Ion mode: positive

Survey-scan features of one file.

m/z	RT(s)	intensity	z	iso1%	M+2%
532.496	883	1.0e1	-	-	-
271.608	883	4.1e0	-	-	-
112.515	883	3.1e1	-	-	-
449.258	883	1.5e1	-	-	-
520.485	884	1.3e1	-	-	-
522.512	884	1.2e1	-	-	-
147.951	884	6.6e0	-	-	-
114.073	884	5.1e0	-	-	-
470.451	884	7.1e0	-	-	-
304.976	884	7.1e0	-	-	-
456.438	884	6.1e0	-	-	-
539.191	885	3.5e1	-	-	-
270.097	885	2.5e1	-	-	-
507.272	885	2.3e1	-	-	-
158.962	885	1.8e1	-	-	-
685.117	885	1.1e1	-	-	-
223.989	885	3.0e1	-	-	-
115.967	885	2.8e1	-	-	-
545.497	885	5.5e0	-	-	-
114.014	886	1.0e1	-	-	-
110.517	886	3.0e0	-	-	-
508.497	886	1.5e1	-	-	-
576.555	886	1.4e1	-	-	-
622.623	886	1.3e1	-	-	-
526.524	886	9.3e0	-	-	-
508.255	886	6.1e0	-	-	-
245.886	887	2.7e1	-	-	-
256.915	887	1.6e1	-	-	-
338.346	887	1.3e1	-	-	-
286.909	888	1.7e1	-	-	-
466.266	888	2.4e1	-	-	-
448.251	888	2.3e1	-	-	-
522.487	888	1.0e1	-	-	-
101.961	888	7.9e0	-	-	-
110.974	888	5.1e0	-	-	-
505.257	889	3.4e1	-	-	-
541.199	889	2.7e1	-	-	-
507.266	889	2.1e1	-	-	-
167.979	889	7.1e0	-	-	-
311.261	890	2.5e1	-	-	-
535.511	890	8.1e0	-	-	-
573.501	891	1.1e1	-	-	-
117.962	891	9.1e0	-	-	-
674.630	892	9.8e0	-	-	-
283.276	892	8.1e0	-	-	-
137.960	892	7.1e0	-	-	-
453.793	892	2.0e1	-	-	-
510.486	892	1.4e1	-	-	-
495.476	892	6.1e0	-	-	-
391.816	892	6.1e0	-	-	-
442.440	892	5.1e0	-	-	-
105.958	893	5.2e0	-	-	-
145.959	893	3.5e1	-	-	-
505.253	893	3.0e1	-	-	-
244.886	893	1.9e1	-	-	-
512.510	893	1.0e1	-	-	-
610.634	894	1.1e1	-	-	-
311.261	894	1.5e1	-	-	-
240.881	894	7.1e0	-	-	-
456.454	895	8.1e0	-	-	-
102.129	896	1.5e1	-	-	-
588.537	896	1.3e1	-	-	-
241.891	897	2.6e1	-	-	-
576.554	897	1.8e1	-	-	-
602.571	897	1.4e1	-	-	-
302.893	897	6.1e0	-	-	-
145.955	897	3.7e1	-	-	-
144.984	897	2.6e1	-	-	-
101.011	897	1.7e1	-	-	-
562.523	897	1.2e1	-	-	-
551.507	897	1.0e1	-	-	-
109.522	897	9.1e0	-	-	-
594.589	898	1.6e1	-	-	-
117.963	898	1.5e1	-	-	-
526.526	898	1.3e1	-	-	-
258.915	898	1.3e1	-	-	-
102.085	898	5.1e0	-	-	-
286.907	899	2.3e1	-	-	-
552.559	899	1.9e1	-	-	-
520.484	899	1.8e1	-	-	-
183.965	899	1.3e1	-	-	-
124.960	899	7.1e0	-	-	-
637.309	899	1.3e1	-	-	-
187.986	899	1.1e1	-	-	-
111.744	899	9.8e0	-	-	-
165.991	900	2.8e1	-	-	-
566.564	900	1.7e1	-	-	-
448.254	900	8.4e0	-	-	-
580.578	900	1.6e1	-	-	-
113.515	900	1.4e1	-	-	-
524.522	901	2.5e1	-	-	-
536.510	901	2.1e1	-	-	-
114.013	901	2.1e1	-	-	-
101.968	901	1.4e1	-	-	-
561.520	901	1.1e1	-	-	-
149.018	901	8.1e0	-	-	-
505.255	901	2.1e1	-	-	-
271.099	901	8.1e0	-	-	-
634.624	902	2.2e1	-	-	-
508.473	902	1.7e1	-	-	-
